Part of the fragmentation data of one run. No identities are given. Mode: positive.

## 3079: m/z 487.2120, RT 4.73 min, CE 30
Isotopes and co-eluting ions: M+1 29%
strong (>30%): 117.0851
weak (<5%): 89.0902

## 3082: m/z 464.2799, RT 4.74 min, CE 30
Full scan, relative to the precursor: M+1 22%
strong (>30%): 117.0852 186.1491
weak (<5%): 100.1123 168.1383 271.1533 318.0703 348.2022

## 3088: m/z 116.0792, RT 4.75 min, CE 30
strong (>30%): 116.0788
medium (5-30%): 70.0654 74.0604 74.0966 88.0839

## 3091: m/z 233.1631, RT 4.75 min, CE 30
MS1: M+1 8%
strong (>30%): 117.0851

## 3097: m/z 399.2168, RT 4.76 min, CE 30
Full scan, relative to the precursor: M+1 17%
strong (>30%): 117.0851
weak (<5%): 69.0700 85.0283 93.0701 94.0733 138.1281 139.1313 147.0472 150.0554 162.0375 236.1141 237.1172

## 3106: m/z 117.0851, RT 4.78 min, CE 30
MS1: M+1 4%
strong (>30%): 117.0852
medium (5-30%): 89.0902

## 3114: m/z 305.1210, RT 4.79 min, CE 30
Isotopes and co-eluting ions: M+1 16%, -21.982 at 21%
strong (>30%): 305.1209
weak (<5%): 143.0685

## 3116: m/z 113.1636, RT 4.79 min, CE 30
strong (>30%): 67.0543 70.0290 95.0491 96.0082
medium (5-30%): 70.0654

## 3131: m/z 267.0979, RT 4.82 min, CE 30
strong (>30%): 150.0551
medium (5-30%): 85.0285 267.0978
weak (<5%): 69.0700 87.0805 97.0285 118.0499 127.0390 145.0497

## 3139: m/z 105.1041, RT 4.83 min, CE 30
strong (>30%): 60.0811 61.0844
medium (5-30%): 59.0688
weak (<5%): 58.0655

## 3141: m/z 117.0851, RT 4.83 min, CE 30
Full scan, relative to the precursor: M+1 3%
strong (>30%): 117.0851
medium (5-30%): 89.0902
weak (<5%): 64.9270 70.0446 75.0633 107.1009

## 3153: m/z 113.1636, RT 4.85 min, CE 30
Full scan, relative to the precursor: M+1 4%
strong (>30%): 67.0544 95.0494

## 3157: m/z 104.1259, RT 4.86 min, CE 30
strong (>30%): 60.0811
medium (5-30%): 58.0655
weak (<5%): 59.0734

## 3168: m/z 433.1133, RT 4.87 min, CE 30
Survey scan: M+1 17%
strong (>30%): 287.0551

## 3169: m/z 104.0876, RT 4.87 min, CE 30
strong (>30%): 60.0811
medium (5-30%): 58.0654
weak (<5%): 59.0734

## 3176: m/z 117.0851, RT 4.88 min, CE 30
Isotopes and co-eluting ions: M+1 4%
strong (>30%): 117.0851
medium (5-30%): 89.0901
weak (<5%): 75.0632 88.1087

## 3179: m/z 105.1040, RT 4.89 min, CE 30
strong (>30%): 60.0811 61.0844
medium (5-30%): 58.0655 59.0687

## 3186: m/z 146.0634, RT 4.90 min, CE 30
strong (>30%): 146.0603
medium (5-30%): 55.0547 61.0110 82.0650 87.0263 98.0598 101.0417 121.9659 128.0491
weak (<5%): 65.0058 66.9688 75.0266 81.0334 118.0652 129.0368

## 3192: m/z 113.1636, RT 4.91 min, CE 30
strong (>30%): 74.9371 96.0808

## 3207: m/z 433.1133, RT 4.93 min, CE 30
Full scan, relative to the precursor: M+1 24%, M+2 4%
strong (>30%): 287.0551

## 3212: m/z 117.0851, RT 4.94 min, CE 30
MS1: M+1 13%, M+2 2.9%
strong (>30%): 117.0851
medium (5-30%): 89.0904
weak (<5%): 59.0494 75.0632 107.1008

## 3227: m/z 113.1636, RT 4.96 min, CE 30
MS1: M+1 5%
strong (>30%): 113.1635
medium (5-30%): 69.1374
weak (<5%): 66.1154

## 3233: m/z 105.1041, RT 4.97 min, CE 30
strong (>30%): 60.0811 61.0844
medium (5-30%): 58.0653 59.0688

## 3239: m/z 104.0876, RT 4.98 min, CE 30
strong (>30%): 60.0811
medium (5-30%): 58.0654
weak (<5%): 59.0732

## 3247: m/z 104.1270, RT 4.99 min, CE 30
strong (>30%): 60.0811
medium (5-30%): 58.0654
weak (<5%): 59.0733

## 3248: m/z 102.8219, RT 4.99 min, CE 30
strong (>30%): 74.0964 75.0997
medium (5-30%): 58.0655 59.0688

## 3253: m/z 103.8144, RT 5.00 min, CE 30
strong (>30%): 60.0811
medium (5-30%): 58.0655
weak (<5%): 59.0733

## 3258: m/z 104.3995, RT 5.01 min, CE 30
strong (>30%): 60.0811
medium (5-30%): 58.0655
weak (<5%): 59.0733

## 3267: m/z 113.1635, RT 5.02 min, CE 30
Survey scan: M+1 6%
strong (>30%): 113.1635
medium (5-30%): 69.1374
weak (<5%): 66.1156

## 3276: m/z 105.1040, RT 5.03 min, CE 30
strong (>30%): 60.0811 61.0844
medium (5-30%): 58.0655 59.0688

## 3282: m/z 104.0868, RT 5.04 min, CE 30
strong (>30%): 60.0811
medium (5-30%): 58.0655
weak (<5%): 59.0734

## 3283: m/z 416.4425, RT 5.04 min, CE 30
strong (>30%): 80.0040 119.0853 220.0598 278.2288

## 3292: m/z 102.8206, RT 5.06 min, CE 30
strong (>30%): 74.0966 75.0997
medium (5-30%): 59.0688 61.0107 70.9340

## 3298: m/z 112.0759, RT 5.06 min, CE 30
strong (>30%): 70.0653

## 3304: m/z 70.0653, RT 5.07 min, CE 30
strong (>30%): 70.0653
weak (<5%): 68.0497

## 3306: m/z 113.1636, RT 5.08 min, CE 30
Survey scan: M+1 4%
strong (>30%): 113.1635
medium (5-30%): 69.1374
weak (<5%): 66.1156 70.0653 71.0686

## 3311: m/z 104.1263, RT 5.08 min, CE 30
strong (>30%): 60.0811
medium (5-30%): 58.0654
weak (<5%): 59.0733

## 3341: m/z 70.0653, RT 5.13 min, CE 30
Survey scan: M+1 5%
strong (>30%): 70.0652
weak (<5%): 68.0496

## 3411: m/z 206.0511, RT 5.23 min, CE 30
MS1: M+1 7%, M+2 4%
strong (>30%): 130.0652
medium (5-30%): 156.0682 162.0372 189.0482 206.0489
weak (<5%): 155.0604 161.0294

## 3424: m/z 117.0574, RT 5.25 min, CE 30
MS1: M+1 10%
strong (>30%): 117.0574
medium (5-30%): 90.0465
weak (<5%): 66.0466 89.0386

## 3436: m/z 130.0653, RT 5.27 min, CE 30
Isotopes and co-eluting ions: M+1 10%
strong (>30%): 130.0652
weak (<5%): 103.0544

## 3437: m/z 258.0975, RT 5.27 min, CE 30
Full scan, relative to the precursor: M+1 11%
strong (>30%): 96.0445

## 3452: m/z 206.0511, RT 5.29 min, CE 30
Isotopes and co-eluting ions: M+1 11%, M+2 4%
strong (>30%): 130.0653
medium (5-30%): 156.0683 162.0374 189.0483
weak (<5%): 155.0604 161.0295 206.0488

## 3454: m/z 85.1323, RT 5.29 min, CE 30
strong (>30%): 57.0338
medium (5-30%): 55.0183

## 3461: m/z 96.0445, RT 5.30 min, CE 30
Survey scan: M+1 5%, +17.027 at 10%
strong (>30%): 96.0445
weak (<5%): 68.0497

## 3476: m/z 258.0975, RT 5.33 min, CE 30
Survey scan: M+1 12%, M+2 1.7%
strong (>30%): 96.0445

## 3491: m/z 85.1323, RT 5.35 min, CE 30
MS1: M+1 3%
strong (>30%): 66.1156 68.1296 85.1323

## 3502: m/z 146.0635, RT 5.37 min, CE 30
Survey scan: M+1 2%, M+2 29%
strong (>30%): 55.0546 61.0110 82.0652 101.0420 146.0613
medium (5-30%): 58.0654 65.0058 70.0654 72.0443 86.0601 87.0262 98.0600 100.0755 121.9657 122.9692 125.9946 129.0370

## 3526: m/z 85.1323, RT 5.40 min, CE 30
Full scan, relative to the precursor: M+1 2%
strong (>30%): 66.1155 68.1296 85.1323

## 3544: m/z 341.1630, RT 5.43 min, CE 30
strong (>30%): 175.0391 207.0654
medium (5-30%): 119.0493 147.0441 179.1101
weak (<5%): 55.0546 91.0543 97.1013 157.0397 161.0994 179.0713 183.0655 299.0760

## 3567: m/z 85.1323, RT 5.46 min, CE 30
strong (>30%): 57.0337
medium (5-30%): 55.0181 68.0496 78.0481

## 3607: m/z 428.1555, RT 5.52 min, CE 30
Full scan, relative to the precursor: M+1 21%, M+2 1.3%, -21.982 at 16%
strong (>30%): 88.0757
weak (<5%): 70.0652 179.1100

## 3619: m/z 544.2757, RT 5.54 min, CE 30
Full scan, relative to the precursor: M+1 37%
strong (>30%): 88.0758
weak (<5%): 70.0653 191.1433 209.1541

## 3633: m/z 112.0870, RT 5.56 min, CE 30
strong (>30%): 70.0653

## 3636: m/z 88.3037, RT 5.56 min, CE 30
strong (>30%): 70.0653
weak (<5%): 68.0497

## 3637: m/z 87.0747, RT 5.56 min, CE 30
strong (>30%): 70.0653
weak (<5%): 68.0496

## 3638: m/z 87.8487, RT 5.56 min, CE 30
strong (>30%): 70.0653
weak (<5%): 68.0496

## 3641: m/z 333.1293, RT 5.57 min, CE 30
strong (>30%): 59.0607
medium (5-30%): 88.0761 171.0629
weak (<5%): 183.0404

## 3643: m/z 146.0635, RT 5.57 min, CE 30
strong (>30%): 146.0610
medium (5-30%): 55.0546 61.0111 71.9906 82.0653 87.0264 101.0424 118.0649
weak (<5%): 108.0381

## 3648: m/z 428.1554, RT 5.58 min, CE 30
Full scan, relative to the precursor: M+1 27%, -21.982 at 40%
strong (>30%): 88.0758
weak (<5%): 70.0653 179.1103

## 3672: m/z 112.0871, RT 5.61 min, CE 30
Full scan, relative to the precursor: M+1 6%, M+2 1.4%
strong (>30%): 70.0653

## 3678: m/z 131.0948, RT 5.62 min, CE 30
strong (>30%): 70.0653 71.0686
medium (5-30%): 60.0558 72.0526 113.0908
weak (<5%): 61.0533 62.9506 85.0476 91.0409 91.0542 103.0540 107.8733

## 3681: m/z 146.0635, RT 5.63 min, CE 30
strong (>30%): 146.0605
medium (5-30%): 55.0545 61.0108 82.0651 87.0263 98.0599 101.0420 118.0650
weak (<5%): 65.0058 85.0286 86.0317 86.0598 98.0317 100.0758 121.9664 129.0366

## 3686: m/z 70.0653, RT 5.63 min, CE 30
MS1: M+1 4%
strong (>30%): 70.0653
weak (<5%): 68.0496

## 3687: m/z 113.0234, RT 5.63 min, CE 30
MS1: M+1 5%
strong (>30%): 113.0234
weak (<5%): 67.0179 70.0654 71.0686 95.0128

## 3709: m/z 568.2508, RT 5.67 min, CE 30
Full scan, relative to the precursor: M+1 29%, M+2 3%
strong (>30%): 112.0505
weak (<5%): 184.0737

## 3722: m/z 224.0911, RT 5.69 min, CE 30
strong (>30%): 112.0506 113.0544
medium (5-30%): 113.0479

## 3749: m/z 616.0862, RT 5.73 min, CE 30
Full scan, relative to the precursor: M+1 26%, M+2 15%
strong (>30%): 132.0478
medium (5-30%): 85.0285 87.0264 128.0529 130.0686 374.0763
weak (<5%): 55.0546 61.0109 69.0337 71.9903 82.0653 97.0285 114.0372 127.0390 145.0496 178.0355 194.0128 212.0235

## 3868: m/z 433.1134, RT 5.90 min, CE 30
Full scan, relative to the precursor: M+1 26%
strong (>30%): 287.0551

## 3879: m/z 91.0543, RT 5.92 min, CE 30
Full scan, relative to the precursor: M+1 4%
strong (>30%): 91.0543
medium (5-30%): 65.0388

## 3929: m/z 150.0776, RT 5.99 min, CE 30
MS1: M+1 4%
strong (>30%): 150.0775
weak (<5%): 150.1063

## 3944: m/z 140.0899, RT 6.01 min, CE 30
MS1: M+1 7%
strong (>30%): 140.0898
medium (5-30%): 97.0841
weak (<5%): 96.0444 113.0790

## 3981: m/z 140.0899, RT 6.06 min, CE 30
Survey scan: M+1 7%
strong (>30%): 140.0899
medium (5-30%): 97.0841
weak (<5%): 95.0685 113.0789

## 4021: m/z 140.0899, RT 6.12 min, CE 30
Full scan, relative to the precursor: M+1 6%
strong (>30%): 140.0899
medium (5-30%): 97.0842
weak (<5%): 113.0789

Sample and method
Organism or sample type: Arabidopsis thaliana
Mass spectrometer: Thermo Q Exactive HF hybrid Orbitrap
Material: plant tissue
Method: HILIC amide, positive mode
Title: Arabidopsis Nit1 knockout metabolomics
